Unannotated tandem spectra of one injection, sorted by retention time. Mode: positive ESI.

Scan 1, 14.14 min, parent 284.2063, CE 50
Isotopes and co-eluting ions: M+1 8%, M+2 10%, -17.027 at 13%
abundant (over 25%):
72.3765	94.8093

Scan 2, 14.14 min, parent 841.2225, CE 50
abundant (over 25%):
446.2100	549.9598	553.3104	636.8524	637.3279	654.3589	656.8657	693.3783	767.4469	768.4390	772.4290	772.9286	813.4297	820.4780

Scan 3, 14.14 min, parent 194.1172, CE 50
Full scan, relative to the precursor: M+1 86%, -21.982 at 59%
less abundant (5 to 25%):
58.0652	107.0490
abundant (over 25%):
135.0440	194.1172

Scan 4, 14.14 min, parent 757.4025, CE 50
abundant (over 25%):
666.6497

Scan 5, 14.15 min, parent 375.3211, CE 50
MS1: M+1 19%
abundant (over 25%):
112.9868	125.0475	126.1356	273.1550	295.9785

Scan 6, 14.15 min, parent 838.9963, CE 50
abundant (over 25%):
110.0714	146.1422	228.4229	330.4911	688.0366

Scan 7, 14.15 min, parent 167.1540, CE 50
abundant (over 25%):
84.9596	167.1538

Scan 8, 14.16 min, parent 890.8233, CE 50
abundant (over 25%):
484.2911	553.3055	637.3434	654.3603	655.3572	693.3815	767.4467	768.4553	772.4254	772.9283	791.4100	831.4406	852.9385	866.5078

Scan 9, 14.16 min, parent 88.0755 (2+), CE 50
less abundant (5 to 25%):
42.5338	43.0179	59.9064	64.8743	71.0492	94.1511	102.2572	107.0261	148.6179
abundant (over 25%):
70.0650	88.0756

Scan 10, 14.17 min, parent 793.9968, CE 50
abundant (over 25%):
98.0161	228.4318	274.3480	743.9464

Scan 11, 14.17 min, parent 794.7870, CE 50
abundant (over 25%):
86.8201	94.1190	110.0718	136.8664	148.7775	178.3776	188.7353	228.4260

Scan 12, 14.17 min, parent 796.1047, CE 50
abundant (over 25%):
84.0808	86.0967	110.0713	111.1428	120.0812

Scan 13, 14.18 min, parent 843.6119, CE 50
abundant (over 25%):
445.6590	621.3467

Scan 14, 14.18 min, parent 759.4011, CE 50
abundant (over 25%):
427.7894	434.6424	467.2020	487.3129	513.2043	526.5466	546.0560	553.2999	559.0582	577.9898	629.1992	642.6692	676.3184	696.6091

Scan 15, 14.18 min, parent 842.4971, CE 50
abundant (over 25%):
607.9793	670.6486	829.6863

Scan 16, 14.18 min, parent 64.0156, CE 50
abundant (over 25%):
40.7992	46.8346	46.9103	47.4151	54.7481	55.5495

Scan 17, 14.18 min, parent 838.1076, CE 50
abundant (over 25%):
88.8537	110.0716	117.4512	681.5031	791.0942

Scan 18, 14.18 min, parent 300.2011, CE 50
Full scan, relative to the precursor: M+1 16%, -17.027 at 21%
abundant (over 25%):
54.9011	116.4113	117.4981

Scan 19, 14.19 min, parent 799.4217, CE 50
abundant (over 25%):
799.1108	1003.7678	1063.4911	4341.5933

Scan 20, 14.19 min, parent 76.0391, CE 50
abundant (over 25%):
44.1249	76.0395

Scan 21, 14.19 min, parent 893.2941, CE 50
abundant (over 25%):
782.7781

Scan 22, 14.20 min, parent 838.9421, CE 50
abundant (over 25%):
110.0718	185.2333	198.8282	228.4156	267.6955	273.5332

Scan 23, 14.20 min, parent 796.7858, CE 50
abundant (over 25%):
477.4359	553.3110	654.3675	749.4409	767.4492

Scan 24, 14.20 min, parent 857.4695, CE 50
abundant (over 25%):
534.3138	815.4207

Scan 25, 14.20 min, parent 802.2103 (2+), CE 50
abundant (over 25%):
188.1471	199.8756	276.3943	383.3042

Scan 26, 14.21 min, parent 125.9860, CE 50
less abundant (5 to 25%):
80.0496
abundant (over 25%):
84.9596	108.0443

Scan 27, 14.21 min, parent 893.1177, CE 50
abundant (over 25%):
893.2249	1072.8932

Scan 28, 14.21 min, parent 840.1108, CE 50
abundant (over 25%):
110.0715	154.6663	228.4174	250.1919	402.7115

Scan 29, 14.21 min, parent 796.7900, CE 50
abundant (over 25%):
492.4966	538.2290	577.3515	654.3524	721.1417	767.4451

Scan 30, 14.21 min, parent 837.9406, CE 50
abundant (over 25%):
105.1689	142.3421	234.6744	241.7793

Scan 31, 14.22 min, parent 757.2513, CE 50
abundant (over 25%):
508.2943	583.3186	654.3596	749.4479

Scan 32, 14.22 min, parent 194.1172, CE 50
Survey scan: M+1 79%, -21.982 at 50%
abundant (over 25%):
58.0652	107.0495	135.0439	194.1174

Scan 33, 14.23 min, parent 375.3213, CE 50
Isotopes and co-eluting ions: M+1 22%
abundant (over 25%):
65.9918	75.7186	79.3566	149.5859	228.4258	328.8000

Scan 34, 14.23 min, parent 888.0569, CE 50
abundant (over 25%):
713.0028	726.8665

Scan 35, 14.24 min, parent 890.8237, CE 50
less abundant (5 to 25%):
425.2093	441.2014	476.2639	713.4102	772.9266	775.4382
abundant (over 25%):
467.1874	524.2456	553.3045	654.3605	655.3621	749.4432	767.4431	866.5209

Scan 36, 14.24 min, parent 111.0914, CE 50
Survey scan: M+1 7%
less abundant (5 to 25%):
70.0651
abundant (over 25%):
111.0916

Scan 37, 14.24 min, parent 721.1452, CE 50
abundant (over 25%):
402.8806	407.5800	416.9057	426.0363	445.4312	463.9105	546.7726	573.5624	592.9485	630.5639	670.3793

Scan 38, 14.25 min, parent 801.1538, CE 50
abundant (over 25%):
84.0805	84.1175	86.0965	110.0717	120.0808	326.2940	629.3797	742.2573

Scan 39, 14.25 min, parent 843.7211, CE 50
abundant (over 25%):
561.9421

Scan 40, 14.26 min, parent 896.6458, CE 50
abundant (over 25%):
616.1926

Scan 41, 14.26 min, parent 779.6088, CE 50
abundant (over 25%):
84.0444	84.0809	86.0963	132.0872	313.9372	473.9415

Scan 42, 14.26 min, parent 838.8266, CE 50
abundant (over 25%):
110.0715	159.1408	195.2205	289.2141	696.7250

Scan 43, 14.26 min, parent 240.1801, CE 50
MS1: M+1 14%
abundant (over 25%):
89.0592	106.9982	115.3256	154.0195

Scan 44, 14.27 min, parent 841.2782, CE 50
less abundant (5 to 25%):
553.3104	554.3120	592.3392	612.3902	670.3511	749.4436	772.9288	792.4335
abundant (over 25%):
467.1873	538.2299	654.3604	767.4410	768.4509	772.4232

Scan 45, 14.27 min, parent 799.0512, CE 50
abundant (over 25%):
419.0753	661.9254	702.3485	796.2570

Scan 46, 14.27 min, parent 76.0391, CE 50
abundant (over 25%):
50.1896	51.1857	76.0394

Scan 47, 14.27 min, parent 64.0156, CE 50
abundant (over 25%):
41.9746	48.5510	57.3463

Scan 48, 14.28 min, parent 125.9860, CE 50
abundant (over 25%):
41.4729	54.2504	61.8457	84.9599	108.0445

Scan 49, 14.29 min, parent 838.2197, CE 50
abundant (over 25%):
108.1031	110.0715	177.9750	552.2516	642.2750

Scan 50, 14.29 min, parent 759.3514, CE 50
abundant (over 25%):
756.6697

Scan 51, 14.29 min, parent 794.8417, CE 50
abundant (over 25%):
113.3650	118.4553	124.3198	135.6276	160.7737	228.4225

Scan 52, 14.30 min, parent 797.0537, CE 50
abundant (over 25%):
524.2511	637.3300	654.3616	708.3807	767.4453	772.4289

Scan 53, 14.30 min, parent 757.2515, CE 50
abundant (over 25%):
621.8765	683.5506

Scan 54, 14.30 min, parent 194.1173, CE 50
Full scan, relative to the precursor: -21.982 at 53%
less abundant (5 to 25%):
58.0651
abundant (over 25%):
107.0493	135.0441	194.1171

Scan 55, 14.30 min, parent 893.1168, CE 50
abundant (over 25%):
593.4713	852.1852	875.4390

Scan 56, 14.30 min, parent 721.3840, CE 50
abundant (over 25%):
1671.2716	2083.8848	3302.8796	4537.1460

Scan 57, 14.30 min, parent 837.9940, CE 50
abundant (over 25%):
211.5180	228.4122	379.4553

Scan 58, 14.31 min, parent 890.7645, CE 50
abundant (over 25%):
412.2233	441.1889	467.1877	553.3065	554.2908	593.3373	654.3612	655.3505	712.9100	749.4341	767.4426	768.4426	772.4241	866.5132

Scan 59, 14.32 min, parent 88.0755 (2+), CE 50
less abundant (5 to 25%):
43.0179	45.1957	63.0462	69.4380	80.5046	107.0249
abundant (over 25%):
70.0651	88.0756

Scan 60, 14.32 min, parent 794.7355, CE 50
abundant (over 25%):
84.0806	149.8745	280.9768	314.3586

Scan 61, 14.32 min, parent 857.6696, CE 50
abundant (over 25%):
582.8202

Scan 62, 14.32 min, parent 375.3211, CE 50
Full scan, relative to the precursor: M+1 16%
abundant (over 25%):
50.1850	96.1227	102.2423	118.9811	125.4901	176.7742	356.9651

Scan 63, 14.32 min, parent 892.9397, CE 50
abundant (over 25%):
639.6082

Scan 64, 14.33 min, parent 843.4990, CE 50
abundant (over 25%):
1090.5179	1416.2960	3371.9995	4064.7747

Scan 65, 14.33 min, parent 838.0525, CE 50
abundant (over 25%):
121.0398	122.1624	152.8104	422.7287	612.3072	760.5660

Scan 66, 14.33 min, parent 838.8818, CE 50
abundant (over 25%):
110.0714	223.9900	252.0834	735.9207	748.2672

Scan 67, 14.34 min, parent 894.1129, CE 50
abundant (over 25%):
590.2169	888.5928

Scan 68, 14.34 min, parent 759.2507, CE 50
abundant (over 25%):
662.2689

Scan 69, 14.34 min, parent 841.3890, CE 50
abundant (over 25%):
497.2210	524.2481	553.3115	636.8518	654.3574	655.3563	693.3844	750.4250	767.4439	768.4473	772.9271	773.4340	820.4896	827.4253

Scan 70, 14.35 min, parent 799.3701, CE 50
abundant (over 25%):
403.2095	403.7931	450.0705	481.9918	486.2791	506.6927	511.0916	547.1111	551.6655	578.3496	676.5543	692.8525	747.3865	795.8926

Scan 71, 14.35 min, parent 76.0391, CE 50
abundant (over 25%):
43.2682	48.7201	53.0616	58.0651	76.0396

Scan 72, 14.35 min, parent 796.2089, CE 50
abundant (over 25%):
963.5016	1354.7266	1747.8694	2034.6311

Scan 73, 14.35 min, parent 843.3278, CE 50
abundant (over 25%):
479.1664	767.4369	784.9941	833.7974

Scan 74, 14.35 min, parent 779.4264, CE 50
abundant (over 25%):
418.5865	418.8532	438.2185	474.1953	479.6967	493.1652	539.6433	543.7172	577.9974	580.6993	606.2120	616.7878	644.8254	680.5641

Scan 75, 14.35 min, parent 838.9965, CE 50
abundant (over 25%):
110.0711	129.0662	420.2421	634.8789

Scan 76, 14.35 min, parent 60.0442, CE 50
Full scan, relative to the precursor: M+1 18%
low abundance (up to 5%):
42.0337
abundant (over 25%):
43.0178	60.0443

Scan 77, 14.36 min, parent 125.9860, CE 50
less abundant (5 to 25%):
110.1275
abundant (over 25%):
84.9598	108.0440

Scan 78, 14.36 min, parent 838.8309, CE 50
abundant (over 25%):
104.1139	110.0714	122.8737	129.1028	238.0019	413.8915

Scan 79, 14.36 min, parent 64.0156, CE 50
abundant (over 25%):
42.5597

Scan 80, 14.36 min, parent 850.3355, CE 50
abundant (over 25%):
1461.4451	1883.1233

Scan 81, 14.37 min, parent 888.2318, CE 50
abundant (over 25%):
92.7803	94.7096	110.0713	184.5375	189.5637	228.4300	334.6437	660.8560

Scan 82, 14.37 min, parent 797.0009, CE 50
abundant (over 25%):
428.2386	441.1941	466.2697	467.1903	524.2451	585.3480	654.3645	656.3531	693.3798	708.3450	767.4472	768.4347	772.9291	794.6773

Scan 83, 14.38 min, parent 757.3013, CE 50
abundant (over 25%):
472.5660	492.7984	654.3542

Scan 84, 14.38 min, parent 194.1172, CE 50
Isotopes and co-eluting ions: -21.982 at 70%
less abundant (5 to 25%):
107.0492	136.1816
abundant (over 25%):
58.0652	135.0441	194.1179

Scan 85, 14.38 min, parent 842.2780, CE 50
abundant (over 25%):
481.5162	548.2792

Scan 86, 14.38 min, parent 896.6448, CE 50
abundant (over 25%):
662.8884

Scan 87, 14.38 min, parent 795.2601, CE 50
abundant (over 25%):
260.9585	322.2301

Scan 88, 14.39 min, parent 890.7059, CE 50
less abundant (5 to 25%):
636.8558	656.3659
abundant (over 25%):
553.3087	654.3570	655.3624	726.3868	742.4057	749.4421	767.4301	768.4435	772.4289	791.4070	866.5084	884.0103

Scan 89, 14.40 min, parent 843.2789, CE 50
abundant (over 25%):
843.5743	3679.7195	5479.3208

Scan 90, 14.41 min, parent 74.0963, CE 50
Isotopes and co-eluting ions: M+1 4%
less abundant (5 to 25%):
46.0651
abundant (over 25%):
74.0964

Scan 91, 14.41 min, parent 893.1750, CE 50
abundant (over 25%):
520.3934	737.9021	767.4368

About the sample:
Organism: Homo sapiens (uninfected)
MS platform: Thermo Orbitrap Exploris 240
Health: uninfected
Time: 12 h
Dose: 41 µM
Material: red blood cells
Run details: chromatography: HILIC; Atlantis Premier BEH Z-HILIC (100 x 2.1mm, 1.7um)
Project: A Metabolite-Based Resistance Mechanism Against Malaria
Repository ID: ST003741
